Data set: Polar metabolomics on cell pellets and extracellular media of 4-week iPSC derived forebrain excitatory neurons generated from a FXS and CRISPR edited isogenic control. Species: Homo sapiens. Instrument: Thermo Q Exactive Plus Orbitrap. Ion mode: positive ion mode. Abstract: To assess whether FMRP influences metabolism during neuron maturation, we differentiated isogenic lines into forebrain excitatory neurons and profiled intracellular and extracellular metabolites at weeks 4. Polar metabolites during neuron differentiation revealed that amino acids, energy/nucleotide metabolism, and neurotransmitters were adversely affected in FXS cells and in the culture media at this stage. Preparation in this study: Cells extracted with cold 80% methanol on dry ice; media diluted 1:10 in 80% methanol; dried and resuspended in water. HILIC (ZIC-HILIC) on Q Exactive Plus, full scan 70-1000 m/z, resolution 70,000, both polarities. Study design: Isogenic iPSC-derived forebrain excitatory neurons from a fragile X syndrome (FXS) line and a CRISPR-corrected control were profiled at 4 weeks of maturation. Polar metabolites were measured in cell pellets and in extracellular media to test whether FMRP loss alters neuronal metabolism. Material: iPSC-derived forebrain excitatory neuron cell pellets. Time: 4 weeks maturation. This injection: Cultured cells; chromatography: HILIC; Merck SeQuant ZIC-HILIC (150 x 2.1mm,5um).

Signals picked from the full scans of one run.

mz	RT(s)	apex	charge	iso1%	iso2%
212.043	539	4.0e7	1	4	1
116.071	540	7.4e6	-	-	-
132.077	540	6.3e6	1	4	1
72.081	540	2.7e6	-	-	-
423.079	540	2.4e6	1	9	-
212.095	542	1.6e7	1	7	-
118.087	542	2.2e6	-	-	-
114.067	543	1.8e7	1	4	-
156.077	544	2.6e7	-	-	-
110.072	544	7.1e6	1	6	-
111.092	547	2.2e6	-	-	-
86.097	549	3.7e6	-	-	-
147.077	550	1.8e6	-	-	-
79.022	550	1.3e6	-	-	-
116.071	556	5.9e6	-	-	-
142.027	557	8.6e6	1	3	1
74.097	560	1.8e7	1	4	-
276.196	560	1.3e6	-	-	-
171.149	562	3.7e6	-	-	-
74.097	565	1.9e7	-	-	-
171.149	570	3.8e6	-	-	-
114.092	573	3.0e6	-	-	-
223.075	573	3.0e6	1	8	6
88.076	575	5.4e6	-	-	-
111.092	576	2.2e6	-	-	-
104.107	577	7.4e7	1	0	-
131.118	577	6.6e6	1	7	-
105.111	577	4.1e6	1	3	-
114.092	577	3.6e6	1	7	-
132.077	577	1.1e6	-	-	-
72.081	582	2.6e6	-	-	-
90.092	582	1.9e6	1	6	-
122.072	582	1.1e6	-	-	-
198.028	589	4.9e6	1	3	-
111.092	589	2.2e6	-	-	-
508.003	590	4.8e6	1	11	4
122.072	593	2.1e6	1	8	-
265.112	595	6.1e6	1	12	4
136.062	596	4.0e6	-	-	-
88.076	598	5.6e6	-	-	-
205.155	598	1.6e6	1	9	-
118.087	599	1.6e6	-	-	-
111.092	603	2.2e6	-	-	-
118.087	609	1.6e6	-	-	-
305.098	611	4.0e7	1	12	2
350.156	611	2.6e7	1	14	2
148.061	611	1.5e7	1	6	1
84.045	611	2.4e6	1	5	-
631.171	611	2.1e6	1	25	6
327.080	612	7.9e6	1	12	2
222.116	612	6.2e6	1	11	-
130.050	612	3.3e6	1	6	-
287.087	612	1.4e6	1	15	-
343.054	612	1.3e6	1	14	8
267.174	612	1.2e6	1	16	-
171.149	622	3.7e6	-	-	-
118.087	622	1.6e6	-	-	-
88.076	629	5.6e6	-	-	-
203.150	634	2.0e6	1	8	-
118.087	634	1.4e6	-	-	-
74.097	635	8.1e6	-	-	-
156.077	638	9.3e6	-	-	-
171.149	638	3.8e6	-	-	-
307.083	640	2.2e6	2	21	-
110.072	641	2.7e6	-	-	-
635.142	641	1.4e6	1	23	11
613.160	643	1.4e7	1	24	10
72.081	643	2.4e6	-	-	-
118.087	643	1.6e6	-	-	-
164.128	644	1.7e6	1	7	-
74.097	647	9.3e6	-	-	-
100.113	647	1.1e6	-	-	-
118.087	663	1.4e6	-	-	-
74.097	670	9.9e6	-	-	-
90.092	670	1.1e6	-	-	-
156.077	672	6.8e6	-	-	-
111.092	672	2.4e6	-	-	-
189.160	673	2.0e6	1	9	-
118.087	677	1.3e6	-	-	-
133.097	679	1.1e6	-	-	-
116.071	686	7.2e6	-	-	-
88.076	686	5.8e6	-	-	-
74.097	688	9.2e6	-	-	-
133.097	689	2.9e6	1	6	-
104.107	689	2.5e6	-	-	-
130.159	699	1.6e6	-	-	-
118.087	701	1.3e6	-	-	-
171.149	702	4.2e6	-	-	-
130.159	712	1.6e6	-	-	-
74.097	714	8.8e6	-	-	-
111.092	717	2.3e6	-	-	-
104.107	718	1.7e6	-	-	-
110.072	718	1.7e6	-	-	-
72.081	724	2.8e6	-	-	-
111.092	724	2.3e6	-	-	-
118.087	724	1.3e6	-	-	-
88.076	725	6.4e6	-	-	-
90.092	725	1.2e6	-	-	-
87.092	725	1.2e6	-	-	-
137.071	727	1.4e8	1	8	-
171.149	727	4.2e6	-	-	-
130.159	727	1.8e6	-	-	-
74.097	728	9.7e6	-	-	-
116.071	728	5.1e6	-	-	-
72.081	728	2.5e6	-	-	-
156.077	731	5.8e6	-	-	-
123.056	731	3.0e6	-	-	-
74.097	734	9.2e6	-	-	-
147.113	734	1.2e6	-	-	-
113.108	735	4.3e6	-	-	-
90.092	735	1.1e6	-	-	-
171.149	737	4.3e6	-	-	-
123.056	737	2.9e6	-	-	-
72.081	738	2.7e6	-	-	-
130.159	738	1.7e6	-	-	-
130.086	741	8.7e6	-	-	-
88.076	743	6.4e6	-	-	-
116.071	743	5.1e6	-	-	-
111.092	743	2.3e6	-	-	-
100.113	743	1.2e6	-	-	-
246.181	744	1.0e7	1	11	1
367.135	746	2.4e6	1	14	3
304.066	746	1.2e6	1	12	-
322.077	747	9.3e6	1	13	2
84.081	747	5.5e6	1	6	-
344.059	747	5.0e6	1	12	3
147.113	750	2.1e7	1	0	-
130.086	750	1.3e7	1	7	-
148.116	750	1.4e6	1	7	-
118.087	750	1.2e6	-	-	-
111.092	751	2.4e6	-	-	-
87.092	754	1.2e6	-	-	-
74.097	757	1.0e7	-	-	-
156.077	757	4.8e6	-	-	-
88.076	759	6.5e6	-	-	-
116.071	759	5.9e6	-	-	-
72.081	759	3.0e6	-	-	-
130.159	759	1.9e6	-	-	-
132.102	759	1.6e6	-	-	-
118.087	759	1.2e6	-	-	-
90.092	759	1.2e6	-	-	-
87.092	764	1.2e6	-	-	-
74.097	766	1.1e7	-	-	-
88.076	769	6.0e6	-	-	-
118.087	774	1.1e6	-	-	-
175.119	780	7.5e7	1	7	-
181.139	780	5.9e6	-	-	-
386.207	780	1.2e6	1	13	4
197.101	780	1.2e6	1	7	-
111.092	782	2.5e6	-	-	-
104.107	782	1.3e6	-	-	-
87.092	782	1.2e6	-	-	-
100.113	783	1.2e6	-	-	-
90.092	783	1.1e6	-	-	-
171.149	790	4.3e6	-	-	-
116.071	792	4.5e6	-	-	-
74.097	795	1.1e7	-	-	-
87.092	795	1.1e6	-	-	-
111.092	801	2.2e6	-	-	-
111.092	811	2.2e6	-	-	-
100.113	817	1.2e6	-	-	-
74.097	818	1.0e7	-	-	-
116.071	818	4.9e6	-	-	-
171.149	818	4.2e6	-	-	-
130.159	818	1.7e6	-	-	-
171.149	827	4.2e6	-	-	-
74.097	828	1.1e7	-	-	-
116.071	828	5.0e6	-	-	-
130.159	828	1.7e6	-	-	-
100.113	828	1.3e6	-	-	-
88.076	830	6.7e6	-	-	-
72.081	830	3.4e6	-	-	-
74.097	831	1.1e7	-	-	-
87.092	831	1.2e6	-	-	-
111.092	833	2.2e6	-	-	-
171.149	835	4.2e6	-	-	-
88.076	841	6.3e6	-	-	-
111.092	841	2.4e6	-	-	-
87.092	841	1.2e6	-	-	-
72.081	847	3.3e6	-	-	-
116.071	849	4.5e6	-	-	-
74.097	851	1.0e7	1	5	-
130.159	853	1.7e6	-	-	-
171.149	854	4.1e6	-	-	-
111.092	854	2.2e6	-	-	-
74.097	865	1.0e7	-	-	-
100.113	865	1.3e6	-	-	-
74.097	872	1.1e7	-	-	-
87.092	878	1.2e6	-	-	-
171.149	879	4.2e6	-	-	-
123.041	881	1.5e6	-	-	-
72.081	882	3.6e6	-	-	-
74.097	883	1.0e7	-	-	-
111.092	883	2.1e6	-	-	-
130.159	883	1.8e6	-	-	-
74.097	891	1.0e7	-	-	-
72.081	891	3.8e6	-	-	-
171.149	894	4.2e6	-	-	-
123.056	894	3.6e6	-	-	-
87.092	894	1.2e6	-	-	-
74.097	895	1.2e7	-	-	-
116.071	895	4.5e6	-	-	-
72.081	895	4.1e6	-	-	-
171.149	898	4.3e6	-	-	-
100.113	898	1.3e6	-	-	-
88.076	899	6.7e6	-	-	-
111.092	899	2.4e6	-	-	-
130.159	899	1.8e6	-	-	-
74.097	902	1.1e7	-	-	-
116.071	913	3.7e6	-	-	-
87.092	914	1.1e6	-	-	-
74.097	921	1.1e7	-	-	-
74.097	929	1.0e7	-	-	-
158.165	934	4.4e6	1	8	-
72.081	934	4.1e6	-	-	-
116.071	936	4.4e6	-	-	-
171.149	945	4.2e6	-	-	-
87.092	947	1.4e6	-	-	-
89.108	947	1.3e6	-	-	-
111.092	949	2.2e6	-	-	-
74.097	950	1.2e7	-	-	-
89.108	956	1.3e6	-	-	-
72.081	958	4.9e6	-	-	-
130.159	958	1.8e6	-	-	-
100.113	958	1.3e6	-	-	-
88.076	961	7.0e6	-	-	-
72.081	962	5.3e6	-	-	-
114.092	962	1.6e6	-	-	-
116.071	966	3.8e6	-	-	-
130.159	972	1.8e6	-	-	-
128.954	978	1.1e7	-	-	-
89.108	979	1.5e6	1	7	-
72.081	982	6.2e6	-	-	-
130.958	985	1.4e6	-	-	-
